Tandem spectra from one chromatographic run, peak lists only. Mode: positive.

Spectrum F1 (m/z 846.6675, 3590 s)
Top:
661.833
Mid:
829.054 788.881 659.961 591.818
Low:
706.025 660.851 590.836 184.174

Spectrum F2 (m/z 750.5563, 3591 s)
Top:
609.865
High:
707.788 663.733 607.815
Mid:
608.804 386.421 185.168 184.156
Low:
607.000 390.453

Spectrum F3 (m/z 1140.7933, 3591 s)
Top:
1123.007 979.038 654.861
High:
1060.234 810.778 636.989
Mid:
1105.451 995.300 978.197 695.610

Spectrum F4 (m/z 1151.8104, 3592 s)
Top:
1106.158 990.997 829.166 759.899 731.803 605.777 548.694 519.113
High:
758.801 734.868

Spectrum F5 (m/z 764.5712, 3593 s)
Top:
184.073
Mid:
186.077 185.077 100.112
Low:
102.128

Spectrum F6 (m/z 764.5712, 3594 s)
Top:
184.187
High:
665.766
Mid:
746.993 746.131 664.655 663.676 623.869 584.886 579.851 185.232

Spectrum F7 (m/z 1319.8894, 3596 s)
Top:
1029.302
High:
1301.418 1117.337 1028.248 957.286 630.919 620.724
Mid:
1290.264 1275.425 792.875

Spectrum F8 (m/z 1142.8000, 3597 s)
Top:
656.949
Mid:
1125.259 819.005 773.926 773.081 655.945 638.821 540.590 532.649 514.895

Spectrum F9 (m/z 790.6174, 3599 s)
Top:
184.073
High:
185.077
Mid:
186.077

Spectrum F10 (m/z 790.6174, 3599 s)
Top:
606.765
Mid:
605.760 185.113 184.126
Low:
186.143

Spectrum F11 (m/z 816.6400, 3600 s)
Top:
631.825
High:
184.147
Mid:
184.984
Low:
798.943 632.706 185.926

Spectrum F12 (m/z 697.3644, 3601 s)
Top:
680.420 323.390
Mid:
340.091
Low:
679.141 324.043

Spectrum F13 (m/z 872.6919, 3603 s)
Top:
687.927
High:
815.015 210.259
Low:
855.018 688.748 686.927

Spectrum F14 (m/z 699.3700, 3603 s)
Top:
682.586
High:
681.797
Mid:
681.022 342.308
Low:
680.340 341.374 340.230

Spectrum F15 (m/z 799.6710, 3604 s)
Top:
184.098
Mid:
782.840 185.061
Low:
659.900

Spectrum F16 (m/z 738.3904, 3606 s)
Top:
267.287 266.284
Mid:
268.291
Low:
695.503 164.008

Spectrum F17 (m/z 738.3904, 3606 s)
Top:
695.745
Mid:
720.901 663.705
Low:
719.939 694.812 613.833 558.958

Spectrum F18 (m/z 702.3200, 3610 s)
Top:
339.289
Mid:
702.320 364.261
Low:
313.274 311.258

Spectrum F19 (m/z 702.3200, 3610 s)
Top:
364.398
Mid:
684.754
Low:
390.434 365.142

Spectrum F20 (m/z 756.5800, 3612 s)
Top:
738.868 366.409
High:
615.825
Low:
737.944 367.026

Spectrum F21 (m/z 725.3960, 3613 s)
Top:
364.445
Mid:
708.836
Low:
707.956 682.787 669.839 627.845 609.974 609.002 392.474 388.438

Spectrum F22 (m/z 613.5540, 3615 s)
Top:
596.836
High:
595.860 558.652
Mid:
597.788 578.888 511.783
Low:
557.790 539.929 483.774 469.773

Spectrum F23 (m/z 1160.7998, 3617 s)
Top:
999.038 656.876
High:
1143.450 1129.090 1000.031 891.091 674.787 658.837 581.596 550.773

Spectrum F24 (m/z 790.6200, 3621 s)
Top:
605.763
High:
184.142
Mid:
185.095

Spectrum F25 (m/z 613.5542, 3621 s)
Top:
557.588
High:
595.789 594.825
Low:
539.727 538.832 524.827 501.526 496.677 482.655 468.753

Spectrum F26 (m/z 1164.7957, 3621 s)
Top:
1147.334 841.047
High:
1120.979 1036.232 1033.370 806.933 705.898 579.782 578.616 552.613

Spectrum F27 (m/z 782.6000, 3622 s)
Top:
391.455
High:
764.887 723.745 392.435 390.435
Mid:
763.819 641.810 393.452
Low:
722.981 599.677

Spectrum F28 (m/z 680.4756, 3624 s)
Top:
662.880
Mid:
663.774 537.546
Low:
661.921 644.961 624.739

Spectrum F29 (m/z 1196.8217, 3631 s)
Top:
873.014 710.916
High:
1179.564 1058.121 1035.262 870.879 617.229 613.047
Mid:
866.877 651.205

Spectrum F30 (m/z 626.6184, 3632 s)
Top:
608.794
High:
570.616
Mid:
609.704 568.803
Low:
607.853 591.803 566.390 482.728 442.657 309.339

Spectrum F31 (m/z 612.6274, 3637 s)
Top:
594.842
Mid:
552.885 538.792 524.780 510.759 496.725 482.736
Low:
566.823 454.684 440.736

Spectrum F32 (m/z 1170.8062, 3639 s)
Top:
1153.275
High:
1090.575 1009.051 626.047
Mid:
1111.978 1049.234 793.054 594.646 584.749 312.316

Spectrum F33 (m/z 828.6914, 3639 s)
Top:
309.279 184.073
Mid:
648.629
Low:
185.076

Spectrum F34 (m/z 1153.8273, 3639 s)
Top:
993.060 668.833 498.568
High:
1119.369 1007.114 953.891 786.000 736.795 649.644 512.620

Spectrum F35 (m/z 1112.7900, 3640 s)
Top:
1095.292
High:
1094.595 1043.537 974.199 848.523 760.876 554.562 421.354 366.255 325.269

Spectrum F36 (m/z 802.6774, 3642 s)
Top:
759.789 640.861
Mid:
661.770 184.142
Low:
784.947 679.850 640.241 412.423

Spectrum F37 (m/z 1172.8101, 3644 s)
Top:
1011.139
High:
1155.210 686.979 668.817
Mid:
1127.336 1093.558 849.199 686.307 671.038 309.320

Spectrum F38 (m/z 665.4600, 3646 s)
Top:
608.685
High:
609.593
Mid:
607.844
Low:
552.603

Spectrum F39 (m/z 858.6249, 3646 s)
Top:
184.073
Mid:
246.089 185.077

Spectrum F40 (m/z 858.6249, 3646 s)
Top:
673.888
High:
717.843
Mid:
840.999 800.902 184.127
Low:
842.180 840.067 800.019 185.059

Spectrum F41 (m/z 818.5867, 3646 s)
Top:
184.073
Mid:
186.078 185.077
Low:
373.242 187.082

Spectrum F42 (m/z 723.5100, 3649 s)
Top:
705.920 664.707 184.205
High:
706.800 704.977 678.779 677.851
Mid:
663.843 622.779 185.142

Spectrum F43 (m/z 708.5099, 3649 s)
Top:
663.453 607.391 551.329 184.073
High:
495.265
Mid:
185.077
Low:
338.314

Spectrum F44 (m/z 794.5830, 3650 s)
Top:
751.795 653.767
High:
735.730
Mid:
639.785
Low:
777.020 671.870 670.818 632.901 184.163

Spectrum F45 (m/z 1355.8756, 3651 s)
Top:
1065.146
High:
1338.370
Mid:
1312.137 1296.608 1295.416 1193.217 991.265 971.981 930.867 788.856

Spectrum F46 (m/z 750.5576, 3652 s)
Top:
707.622 663.642
High:
732.793 184.179
Mid:
723.104 664.537 626.989 609.750 390.466 185.131

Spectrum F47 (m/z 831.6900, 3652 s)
Top:
184.140
Mid:
813.970 669.970
Low:
773.770 669.099 667.945 646.751 184.892

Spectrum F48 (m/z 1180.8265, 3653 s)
Top:
694.951
Mid:
1019.221 857.125 839.641 786.460 629.856 577.705 310.204
Low:
1162.727 772.894

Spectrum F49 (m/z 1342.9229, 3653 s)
Top:
1325.093
High:
1269.468 1004.835 746.941
Mid:
1307.367 1300.097 1265.328 1181.441 770.832 471.524

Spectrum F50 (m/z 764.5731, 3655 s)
Top:
665.673
High:
663.699 579.735 184.169
Mid:
746.953 746.010 721.864 706.819 664.704 623.832

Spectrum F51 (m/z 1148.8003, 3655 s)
Top:
987.243 662.885
High:
1131.089
Mid:
1037.344 1031.169 948.878 794.923 660.946 644.866 545.700

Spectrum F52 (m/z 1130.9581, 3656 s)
Top:
264.268
Mid:
644.634 292.300 282.279 278.283 252.268
Low:
628.638 626.621

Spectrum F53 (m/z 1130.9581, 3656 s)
Top:
644.824 626.801
High:
969.039
Mid:
806.919
Low:
628.865

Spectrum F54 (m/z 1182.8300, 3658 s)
Top:
1021.226 696.765 694.984
High:
1165.168 1123.381 1120.565 1062.094 891.170 859.029 696.028

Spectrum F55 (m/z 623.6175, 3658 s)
Top:
300.290 282.279 264.269
High:
567.321 511.262 301.294 283.281 265.267
Mid:
455.202 327.335

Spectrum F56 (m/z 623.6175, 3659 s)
Top:
565.742
High:
605.811
Mid:
606.710 604.899 567.545

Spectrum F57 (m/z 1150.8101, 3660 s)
Top:
664.979 522.599
High:
1133.483 1105.148 1079.446 1073.792 816.733 789.818 664.240 540.676

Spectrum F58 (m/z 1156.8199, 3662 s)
Top:
1139.403
High:
1133.369 1093.969 995.129 670.971 669.894
Mid:
1072.547 831.798 668.956 528.608

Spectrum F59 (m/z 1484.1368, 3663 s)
Top:
754.796
High:
730.830
Mid:
981.057 977.167 613.713 364.387
Low:
1005.247 781.006 736.945 589.834

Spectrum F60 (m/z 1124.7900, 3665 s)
Top:
522.557
Mid:
1063.311 854.893 639.097 615.969
Low:
1066.917 565.630 537.648 514.552 488.595

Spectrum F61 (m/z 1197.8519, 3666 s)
Top:
1181.246 1037.001 639.232
High:
848.679 832.748 829.771 815.955 805.648 592.653 560.867

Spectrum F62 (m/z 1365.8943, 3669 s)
Top:
1348.125 1307.195 1163.251
High:
1239.487 1161.048 1105.771 1004.219 999.825 898.967 658.922

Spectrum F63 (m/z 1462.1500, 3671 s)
Top:
731.744
High:
732.808 730.783 392.339
Mid:
983.191 982.162 591.807 590.807 393.397 339.376

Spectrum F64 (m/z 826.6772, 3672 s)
Top:
685.807
High:
184.053
Mid:
808.911 767.844 684.843
Low:
768.793 683.845 185.083

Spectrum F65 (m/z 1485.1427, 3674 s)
Top:
756.775
High:
730.723
Mid:
1007.230 979.081 755.842 615.870 589.753 392.408 390.367
Low:
754.818

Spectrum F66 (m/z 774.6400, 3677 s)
Top:
184.115
Mid:
633.810 185.004

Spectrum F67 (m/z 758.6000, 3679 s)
Top:
391.463 390.434
High:
740.852 392.448 184.148
Mid:
739.889 420.475 419.492 418.474 369.441

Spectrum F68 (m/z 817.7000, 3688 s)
Top:
184.192
High:
799.961
Mid:
632.846 186.149 185.199
Low:
631.825 187.181

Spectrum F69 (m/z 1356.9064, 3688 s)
Top:
790.005 788.899
High:
1314.308 774.878 771.498 761.125 666.848 645.701
Mid:
1074.182 799.757

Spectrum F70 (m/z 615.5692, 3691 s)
Top:
597.779
High:
305.378
Mid:
596.849 279.327
Low:
598.623 579.862 557.723 470.705 287.296 265.325

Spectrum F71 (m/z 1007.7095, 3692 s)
Top:
990.092 637.991
High:
669.790 638.983 637.015 615.755
Mid:
976.145 948.086 538.848 470.062

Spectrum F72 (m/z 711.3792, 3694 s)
Top:
694.388
Mid:
692.987 612.838 590.830 577.848 340.218
Low:
665.755 587.839 586.976 580.870

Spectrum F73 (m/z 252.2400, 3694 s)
Top:
153.191 140.176
High:
180.893
Mid:
153.869

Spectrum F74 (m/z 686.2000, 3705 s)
Top:
361.026 359.028
High:
431.087 360.029 357.067 355.070 341.017 225.043 221.084 149.045

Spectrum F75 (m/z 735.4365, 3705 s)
Top:
593.790 184.123
High:
718.592 322.131
Mid:
717.984 716.994 689.746 637.766 594.769 592.803

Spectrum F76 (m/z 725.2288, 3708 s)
Top:
707.887 706.888 681.778
High:
682.817 669.825 364.398
Mid:
666.834 608.930 577.797 390.464

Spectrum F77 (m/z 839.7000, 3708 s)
Top:
184.105
High:
821.938 780.809
Mid:
469.721 468.782
Low:
779.876

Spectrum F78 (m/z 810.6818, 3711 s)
Top:
627.588 184.073
High:
751.582 146.982
Mid:
626.583 605.548 264.269
Low:
207.998

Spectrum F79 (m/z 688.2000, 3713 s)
Top:
433.226 432.222 431.245
Mid:
671.786 670.972 669.890 430.280 429.225 357.198
Low:
343.140

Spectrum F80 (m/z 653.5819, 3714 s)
Top:
597.442
High:
541.378 312.299 311.294 298.281 297.280
Mid:
618.079 596.240 487.441 109.102

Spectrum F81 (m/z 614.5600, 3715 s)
Top:
597.695 596.823 595.827 579.735
High:
314.360
Mid:
469.651 427.683 341.398 315.363 313.385

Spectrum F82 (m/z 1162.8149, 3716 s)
Top:
676.890 675.864 658.879 658.029
High:
1145.057
Mid:
1001.149 915.883 840.876 674.870 660.975

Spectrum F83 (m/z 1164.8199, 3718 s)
Top:
1002.908 755.622 556.466
High:
1147.493 1130.491 1108.800 1064.235 946.937 808.844 578.629

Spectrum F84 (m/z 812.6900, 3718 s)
Top:
671.951
High:
795.054 753.867 184.190
Mid:
796.038 700.803 306.749
Low:
725.821 632.909 528.463

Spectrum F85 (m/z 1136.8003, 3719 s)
Top:
975.107 650.943 631.955
High:
649.938 648.903 632.884 630.931
Mid:
1119.481 813.210 811.985

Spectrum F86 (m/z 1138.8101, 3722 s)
Top:
1121.158 579.494
High:
1086.163 991.894 870.931 833.224 765.989 651.136 634.159 536.499

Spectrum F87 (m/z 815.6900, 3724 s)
Top:
184.143
High:
185.104
Mid:
797.948
Low:
630.815 186.133

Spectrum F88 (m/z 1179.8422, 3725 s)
Top:
1163.306
High:
1144.722 756.858 695.090 532.746 470.571
Mid:
1018.100 836.846 729.000 510.740

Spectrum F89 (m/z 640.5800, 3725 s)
Top:
622.823
High:
623.721 264.327
Mid:
621.910 605.754 341.381 340.395
Low:
339.397

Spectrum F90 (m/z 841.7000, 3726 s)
Top:
184.125
High:
823.915 185.080
Mid:
783.880 656.823
Low:
782.864 186.110

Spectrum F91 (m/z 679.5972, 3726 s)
Top:
623.625
Mid:
661.851 622.675
Low:
662.900 660.934 619.907 567.673 566.546

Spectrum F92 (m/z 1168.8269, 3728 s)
Top:
1088.448
High:
1151.214 1007.160 845.027 682.914
Mid:
1150.487 1118.427 1040.135 907.893 582.636

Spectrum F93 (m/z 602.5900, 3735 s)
Top:
584.810
Mid:
572.782
Low:
265.271

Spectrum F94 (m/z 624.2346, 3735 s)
Top:
225.043 221.084
High:
299.062 239.095 149.045
Mid:
295.104 281.051 167.055
Low:
355.070 227.022

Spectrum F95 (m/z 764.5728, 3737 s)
Top:
184.073
High:
266.284
Mid:
294.315 292.300 185.077
Low:
575.500 491.373 467.373 186.077 102.128

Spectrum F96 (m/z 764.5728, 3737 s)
Top:
491.586 184.163
High:
746.977 579.764 465.526
Mid:
747.858 677.777 639.787 575.761 185.153

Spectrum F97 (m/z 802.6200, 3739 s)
Top:
661.818
Mid:
660.925 184.100
Low:
659.861

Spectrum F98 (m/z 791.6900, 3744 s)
Top:
606.766 184.139
Mid:
773.995 605.944 185.115
Low:
186.152

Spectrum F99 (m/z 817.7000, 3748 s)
Top:
184.106
Mid:
799.843 185.073
Low:
632.842 186.097

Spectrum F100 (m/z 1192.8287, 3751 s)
Top:
1175.202 1031.093
Mid:
1080.411 1029.765 788.971 640.976 632.658 625.782
Low:
931.734 548.631

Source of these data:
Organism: Homo sapiens
Acquired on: LTQ Orbitrap Velos
Sample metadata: material: primary human airway epithelial cells; time: 12 h; method: lipidomics LC-MS/MS positive mode, HSS T3 column, LTQ Orbitrap Velos; treatment: mock infection
Study: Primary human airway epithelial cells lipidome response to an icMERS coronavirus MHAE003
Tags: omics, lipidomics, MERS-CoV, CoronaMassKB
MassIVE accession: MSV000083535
